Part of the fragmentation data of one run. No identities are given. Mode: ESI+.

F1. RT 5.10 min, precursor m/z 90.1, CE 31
m/z (Th)	RA
58.1	0.05
60.8	0.07
61.5	0.17
62.1	0.34
72.0	1.00
73.2	0.04

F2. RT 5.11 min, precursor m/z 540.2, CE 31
m/z (Th)	RA
339.6	0.31
383.4	0.22
411.2	0.27
493.3	0.30
494.3	0.20
495.2	0.26
497.6	0.21
507.2	0.75
508.2	0.47
509.2	0.33
519.5	0.30
521.2	1.00
522.3	0.67
523.1	0.99
524.2	0.23
528.1	0.54
530.9	0.26
540.3	0.20

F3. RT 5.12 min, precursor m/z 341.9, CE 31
m/z (Th)	RA
325.0	1.00

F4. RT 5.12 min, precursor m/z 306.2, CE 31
m/z (Th)	RA
145.1	0.08
216.8	0.06
288.9	1.00

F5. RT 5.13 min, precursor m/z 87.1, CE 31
m/z (Th)	RA
55.1	1.00
57.2	0.10
69.1	0.59

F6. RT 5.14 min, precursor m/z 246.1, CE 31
m/z (Th)	RA
156.2	0.22
175.0	0.11
199.2	0.44
200.0	0.20
201.1	0.39
203.0	0.26
212.9	0.30
214.1	0.23
215.1	0.51
217.1	0.21
218.1	0.11
219.2	0.23
227.2	0.38
228.4	0.75
229.2	1.00
230.3	0.09
232.1	0.10
237.7	0.57

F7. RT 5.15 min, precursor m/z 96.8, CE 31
m/z (Th)	RA
55.1	0.68
67.1	0.16
69.2	1.00
79.1	0.63
97.2	0.14

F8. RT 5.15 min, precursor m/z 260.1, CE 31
m/z (Th)	RA
94.0	0.13
111.2	0.05
146.2	0.12
149.3	0.05
158.2	0.12
167.1	0.19
185.1	0.59
186.2	0.21
199.2	0.05
203.2	0.05
204.2	1.00
213.1	0.09
227.0	0.13
228.1	0.04
241.1	0.24
242.1	0.09
243.1	0.05

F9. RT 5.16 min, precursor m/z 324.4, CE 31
m/z (Th)	RA
100.1	0.35
113.1	0.10
220.2	0.05
221.3	0.10
235.2	0.05
239.2	0.06
244.3	0.06
245.2	0.05
260.5	0.05
261.3	0.05
262.3	0.06
280.3	0.09
286.3	0.08
287.3	0.20
288.3	0.21
305.4	0.34
306.3	1.00
307.4	0.13

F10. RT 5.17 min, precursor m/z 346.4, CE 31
m/z (Th)	RA
179.1	0.07
238.3	0.07
246.4	0.08
269.3	0.14
269.9	0.08
285.2	0.08
287.7	0.10
295.4	0.10
297.2	0.18
310.6	0.16
313.1	0.24
314.0	0.12
315.4	0.12
327.2	0.47
328.5	0.70
329.2	1.00
337.0	0.07
346.3	0.13

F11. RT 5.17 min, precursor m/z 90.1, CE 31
m/z (Th)	RA
58.2	0.04
60.7	0.10
61.9	0.53
72.1	1.00

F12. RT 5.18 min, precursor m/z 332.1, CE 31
m/z (Th)	RA
297.1	1.00
313.1	0.05
315.1	0.04

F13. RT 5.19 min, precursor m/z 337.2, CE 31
m/z (Th)	RA
129.2	0.11
185.1	0.09
234.8	0.09
249.1	0.13
250.2	0.11
263.2	0.63
265.2	0.09
277.1	0.13
289.8	0.10
291.1	0.25
301.4	0.10
304.3	0.28
305.1	0.80
306.4	0.13
318.3	0.19
319.3	1.00
320.2	0.31
322.1	0.14

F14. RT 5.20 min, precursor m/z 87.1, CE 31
m/z (Th)	RA
55.1	1.00
57.2	0.11
69.1	0.65

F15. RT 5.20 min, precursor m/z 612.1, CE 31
m/z (Th)	RA
310.5	0.21
354.9	0.29
356.1	0.43
467.2	0.19
565.3	0.72
566.2	0.23
575.6	0.19
578.6	0.22
579.3	0.27
580.1	0.23
580.9	0.24
581.6	0.21
590.8	0.20
593.3	0.73
594.3	1.00
595.4	0.66
596.5	0.22
599.6	0.28

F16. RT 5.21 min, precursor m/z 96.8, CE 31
m/z (Th)	RA
55.2	0.43
67.1	0.04
69.1	1.00
79.2	0.30

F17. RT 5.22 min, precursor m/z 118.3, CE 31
m/z (Th)	RA
72.1	1.00

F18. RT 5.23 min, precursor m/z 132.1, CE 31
m/z (Th)	RA
86.1	1.00

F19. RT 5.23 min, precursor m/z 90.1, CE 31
m/z (Th)	RA
61.5	0.40
62.2	0.21
72.1	1.00

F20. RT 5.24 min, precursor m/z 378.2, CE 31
m/z (Th)	RA
145.0	0.30
216.0	0.04
216.7	0.15
288.9	0.39
360.3	0.13
360.9	1.00

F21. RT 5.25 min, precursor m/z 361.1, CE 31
m/z (Th)	RA
298.9	0.10
300.0	0.16
301.2	0.12
315.1	0.11
316.1	0.12
317.1	0.09
329.0	0.20
330.6	0.17
332.5	0.11
333.4	0.12
334.7	0.13
339.8	0.09
341.2	0.12
342.4	0.16
343.1	0.27
345.0	0.10
351.1	0.09
361.3	1.00

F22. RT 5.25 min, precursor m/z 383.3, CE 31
m/z (Th)	RA
129.0	0.06
161.1	0.05
239.1	0.04
252.1	0.10
292.1	0.13
293.0	0.11
294.0	0.12
309.3	0.06
311.2	0.13
321.4	0.14
326.9	0.17
339.2	0.08
351.4	0.04
356.1	0.04
358.2	0.05
365.0	0.44
366.1	0.13
383.6	1.00

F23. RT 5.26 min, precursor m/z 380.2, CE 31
m/z (Th)	RA
145.0	0.10
146.0	0.06
216.9	0.08
217.8	0.05
289.0	0.08
290.0	0.21
361.9	1.00
363.0	0.06

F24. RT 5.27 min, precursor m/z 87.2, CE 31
m/z (Th)	RA
55.1	1.00
57.2	0.11
69.1	0.63

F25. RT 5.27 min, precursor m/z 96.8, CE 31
m/z (Th)	RA
55.1	1.00
69.2	0.69
79.1	0.34

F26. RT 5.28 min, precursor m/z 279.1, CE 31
m/z (Th)	RA
149.1	0.25
204.9	1.00

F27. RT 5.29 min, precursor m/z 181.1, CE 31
m/z (Th)	RA
116.1	0.06
133.1	0.60
134.1	1.00
135.1	0.23
149.0	0.07
163.1	0.07

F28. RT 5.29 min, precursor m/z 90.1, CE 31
m/z (Th)	RA
61.3	0.23
62.1	0.32
72.1	1.00

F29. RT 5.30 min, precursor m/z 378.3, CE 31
m/z (Th)	RA
144.9	0.28
216.8	0.14
288.3	0.05
289.0	0.28
360.9	1.00

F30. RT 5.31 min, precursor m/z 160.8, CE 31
m/z (Th)	RA
114.1	0.05
117.0	0.16
118.2	0.05
128.0	0.22
129.0	1.00
133.1	0.05
142.1	0.10
143.1	0.18
144.1	0.05

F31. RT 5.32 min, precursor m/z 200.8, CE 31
m/z (Th)	RA
88.0	0.10
102.2	0.09
111.1	0.06
129.2	0.06
143.1	0.61
145.2	0.08
154.0	1.00
155.1	0.10
157.1	0.09
158.1	0.08
159.1	0.13
164.3	0.12
168.1	0.28
169.1	0.59
172.3	0.08
173.2	0.10
182.1	0.28
183.1	0.53

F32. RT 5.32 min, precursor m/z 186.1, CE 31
m/z (Th)	RA
110.1	1.00
111.2	0.09
123.2	0.14
125.0	0.11
126.2	0.15
138.3	0.08
139.1	0.20
140.1	0.15
143.1	0.11
149.1	0.10
151.1	0.08
153.1	0.54
154.1	0.20
155.1	0.08
157.1	0.14
167.1	0.97
168.2	0.45
169.1	0.67

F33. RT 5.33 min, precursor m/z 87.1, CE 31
m/z (Th)	RA
55.1	1.00
57.2	0.09
69.1	0.60

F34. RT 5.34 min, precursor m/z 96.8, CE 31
m/z (Th)	RA
55.0	0.95
68.0	0.07
69.1	1.00
70.2	0.08
79.2	0.29
97.0	0.09

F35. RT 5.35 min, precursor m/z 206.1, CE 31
m/z (Th)	RA
191.2	1.00

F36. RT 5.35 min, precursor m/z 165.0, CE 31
m/z (Th)	RA
132.0	0.28
133.0	1.00
134.0	0.07

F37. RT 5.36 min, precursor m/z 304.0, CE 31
m/z (Th)	RA
168.1	0.15
189.2	0.08
229.0	0.25
243.1	0.12
245.1	0.11
247.0	0.20
257.2	0.15
259.1	0.14
267.2	0.15
271.1	0.41
272.2	0.16
273.1	0.14
275.1	0.20
277.2	0.09
285.2	0.57
286.7	1.00
287.8	0.09
288.8	0.12

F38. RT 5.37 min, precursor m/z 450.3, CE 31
m/z (Th)	RA
145.0	0.19
216.6	0.16
288.9	0.42
337.2	0.06
361.0	0.07
432.3	0.12
433.0	1.00

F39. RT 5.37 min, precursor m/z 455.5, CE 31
m/z (Th)	RA
299.2	0.05
331.3	0.06
383.4	0.09
393.5	0.08
395.5	0.09
422.9	0.13
437.0	1.00
438.3	0.21
455.5	0.13

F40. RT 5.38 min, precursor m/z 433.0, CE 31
m/z (Th)	RA
164.7	0.21
267.1	0.20
335.0	0.21
359.3	0.37
373.0	1.00
375.2	0.36
376.6	0.41
389.5	0.81
401.1	0.70
402.2	0.35
403.3	0.55
405.1	0.36
414.2	0.30
415.1	0.76
418.0	0.35
419.4	0.38
420.3	0.20
433.4	0.30

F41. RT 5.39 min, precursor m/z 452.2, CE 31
m/z (Th)	RA
144.9	0.13
146.0	0.06
216.8	0.07
217.8	0.06
289.0	0.14
289.9	0.26
361.9	0.08
433.4	0.20
434.0	1.00
435.1	0.09

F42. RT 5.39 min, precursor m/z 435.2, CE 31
m/z (Th)	RA
146.1	0.29
197.1	0.66
266.1	0.39
357.5	0.34
362.7	0.38
364.1	0.28
366.3	0.30
375.1	0.40
377.0	0.46
389.3	0.33
390.1	0.28
403.8	0.73
406.7	0.47
416.7	1.00
417.4	0.79
419.4	0.40
420.7	0.27
434.9	0.83

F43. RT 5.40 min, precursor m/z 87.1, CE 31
m/z (Th)	RA
55.1	1.00
57.2	0.11
69.1	0.67

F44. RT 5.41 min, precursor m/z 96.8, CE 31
m/z (Th)	RA
55.2	1.00
69.1	0.36
79.1	0.67
80.1	0.48

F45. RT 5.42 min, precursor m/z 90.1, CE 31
m/z (Th)	RA
60.4	0.09
61.8	0.60
72.0	1.00

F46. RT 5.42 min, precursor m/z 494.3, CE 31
m/z (Th)	RA
184.2	0.31
476.3	1.00

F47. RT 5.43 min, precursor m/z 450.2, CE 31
m/z (Th)	RA
145.0	0.24
216.7	0.14
288.9	0.44
361.0	0.09
432.3	0.15
433.0	1.00

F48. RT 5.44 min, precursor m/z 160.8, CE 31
m/z (Th)	RA
115.1	0.06
117.0	0.13
128.0	0.14
129.0	1.00
142.0	0.06
143.1	0.16

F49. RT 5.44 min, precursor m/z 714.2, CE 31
m/z (Th)	RA
473.1	0.48
528.1	0.10
529.0	1.00
584.8	0.76
653.1	0.07
655.2	0.05
668.4	0.05
669.4	0.12
671.4	0.05
680.8	0.06
681.5	0.07
682.5	0.08
683.7	0.04
694.7	0.04
695.6	0.05
696.4	0.07
697.8	0.04

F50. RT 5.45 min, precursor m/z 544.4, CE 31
m/z (Th)	RA
184.1	0.27
526.3	1.00
527.4	0.05

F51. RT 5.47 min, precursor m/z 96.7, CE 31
m/z (Th)	RA
55.1	0.91
68.1	0.11
69.2	0.52
79.2	1.00

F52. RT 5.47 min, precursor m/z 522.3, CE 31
m/z (Th)	RA
216.7	0.13
288.3	0.06
288.9	0.43
361.0	0.13
433.1	0.09
504.9	1.00

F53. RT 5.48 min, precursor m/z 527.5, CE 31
m/z (Th)	RA
218.2	0.13
219.1	0.31
290.9	0.08
327.3	0.11
331.4	0.17
355.1	0.24
363.2	0.09
455.7	0.38
456.7	0.26
481.1	0.60
482.6	0.21
495.3	0.17
509.1	1.00
509.7	0.46
510.4	0.36
527.4	0.15

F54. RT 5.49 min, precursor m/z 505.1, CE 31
m/z (Th)	RA
222.4	0.40
238.1	0.32
241.9	0.38
269.3	0.41
297.1	0.36
306.3	0.32
312.5	0.39
338.4	0.63
433.6	0.31
448.6	0.69
449.7	0.49
459.3	0.47
460.3	0.58
471.8	0.88
473.3	1.00
474.5	0.33
477.5	0.77
486.4	0.63

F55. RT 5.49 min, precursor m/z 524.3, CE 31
m/z (Th)	RA
216.8	0.08
217.8	0.04
289.1	0.26
290.0	0.20
361.0	0.06
361.9	0.09
433.9	0.08
505.4	0.23
506.1	1.00
507.0	0.07

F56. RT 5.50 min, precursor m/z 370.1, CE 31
m/z (Th)	RA
135.2	0.46
147.2	0.36
149.2	0.23
161.2	0.45
175.2	0.31
189.3	0.37
203.2	0.39
215.2	0.39
219.2	0.23
229.3	0.28
233.2	0.37
243.2	1.00
257.2	0.56
259.2	0.43
261.3	0.48
273.2	0.28
287.3	0.47
353.1	0.99

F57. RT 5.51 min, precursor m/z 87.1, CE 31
m/z (Th)	RA
55.1	1.00
57.2	0.09
69.1	0.47

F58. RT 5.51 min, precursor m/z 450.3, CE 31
m/z (Th)	RA
145.0	0.19
216.0	0.05
216.8	0.10
288.3	0.07
289.0	0.31
361.0	0.09
417.4	0.06
431.5	0.05
432.4	0.11
433.0	1.00

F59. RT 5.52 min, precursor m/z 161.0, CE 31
m/z (Th)	RA
117.1	0.06
128.0	0.05
129.1	1.00
143.1	0.07

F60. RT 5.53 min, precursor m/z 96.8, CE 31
m/z (Th)	RA
55.1	0.35
68.3	0.16
69.2	1.00
79.2	0.45
97.1	0.66

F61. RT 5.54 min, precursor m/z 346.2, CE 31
m/z (Th)	RA
311.2	0.21
313.0	0.06
329.1	1.00

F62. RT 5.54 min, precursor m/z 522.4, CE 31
m/z (Th)	RA
184.1	0.07
216.7	0.12
288.9	0.44
360.9	0.09
433.0	0.07
503.7	0.05
504.9	1.00

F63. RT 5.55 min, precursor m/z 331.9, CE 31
m/z (Th)	RA
203.2	0.11
252.8	0.11
254.9	0.10
271.2	0.12
272.2	0.09
273.2	0.13
285.0	0.36
286.1	0.13
287.0	0.20
299.0	1.00
300.0	0.26
301.0	0.16
303.1	0.17
313.2	0.53
314.2	0.25
315.1	0.33
316.4	0.20
332.2	0.15

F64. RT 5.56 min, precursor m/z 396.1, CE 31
m/z (Th)	RA
269.3	0.16
287.3	0.48
361.3	0.11
379.2	1.00

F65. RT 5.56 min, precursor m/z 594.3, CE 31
m/z (Th)	RA
216.8	0.11
288.9	0.66
360.8	0.21
433.0	0.20
504.5	0.06
505.1	0.10
576.3	0.09
577.0	1.00

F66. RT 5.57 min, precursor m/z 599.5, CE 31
m/z (Th)	RA
205.3	0.09
217.9	0.15
229.3	0.13
288.3	0.10
290.1	0.25
291.1	0.14
307.4	0.07
351.6	0.22
435.5	0.16
437.0	0.18
508.4	0.20
527.4	0.18
550.0	0.11
570.1	0.09
580.3	0.37
581.3	0.65
582.6	0.21
599.6	1.00

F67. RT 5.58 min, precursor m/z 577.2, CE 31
m/z (Th)	RA
253.2	0.36
265.1	0.48
367.2	0.32
424.0	0.21
425.9	0.22
470.3	0.22
504.5	0.28
516.8	0.30
520.2	0.29
521.3	0.51
532.3	0.25
544.5	1.00
547.5	0.29
558.4	0.43
559.6	0.58
560.7	0.29
567.8	0.21
577.4	0.22

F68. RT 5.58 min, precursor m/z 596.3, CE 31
m/z (Th)	RA
217.0	0.05
288.3	0.07
289.0	0.33
290.0	0.28
360.9	0.10
361.9	0.12
432.9	0.11
433.9	0.13
505.9	0.13
577.3	0.33
578.1	1.00
579.0	0.04

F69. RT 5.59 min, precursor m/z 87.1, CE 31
m/z (Th)	RA
55.1	1.00
57.2	0.09
69.1	0.48

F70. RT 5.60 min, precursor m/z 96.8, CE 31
m/z (Th)	RA
55.2	1.00
68.3	0.84
69.0	0.22
79.2	0.64

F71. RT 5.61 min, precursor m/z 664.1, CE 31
m/z (Th)	RA
317.3	0.09
323.3	0.10
551.2	0.40
552.3	0.04
602.5	0.13
603.7	0.08
607.2	1.00
608.3	0.12
631.5	0.16
632.5	0.07
645.3	0.25
646.5	0.10
647.6	0.06

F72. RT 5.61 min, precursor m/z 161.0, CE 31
m/z (Th)	RA
117.1	0.05
129.0	1.00
143.0	0.05

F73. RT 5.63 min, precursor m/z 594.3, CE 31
m/z (Th)	RA
216.7	0.14
288.3	0.11
289.1	0.52
360.9	0.22
432.8	0.23
504.5	0.09
505.2	0.08
543.5	0.04
561.4	0.40
562.4	0.12
563.3	0.07
575.3	0.05
576.5	0.22
577.1	1.00

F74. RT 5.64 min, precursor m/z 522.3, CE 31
m/z (Th)	RA
216.2	0.05
216.9	0.06
288.8	0.43
293.3	0.05
360.4	0.04
361.0	0.08
432.7	0.11
489.3	0.05
503.4	0.07
504.9	1.00
522.6	0.04

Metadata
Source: Rattus norvegicus
Instrument: Thermo Q Exactive Orbitrap
Material: brain tissue
Method: positive mode, reversed phase C18-PFP
Sample: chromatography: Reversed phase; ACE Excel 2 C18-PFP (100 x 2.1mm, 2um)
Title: Cocaine administration and withdrawal
Accession: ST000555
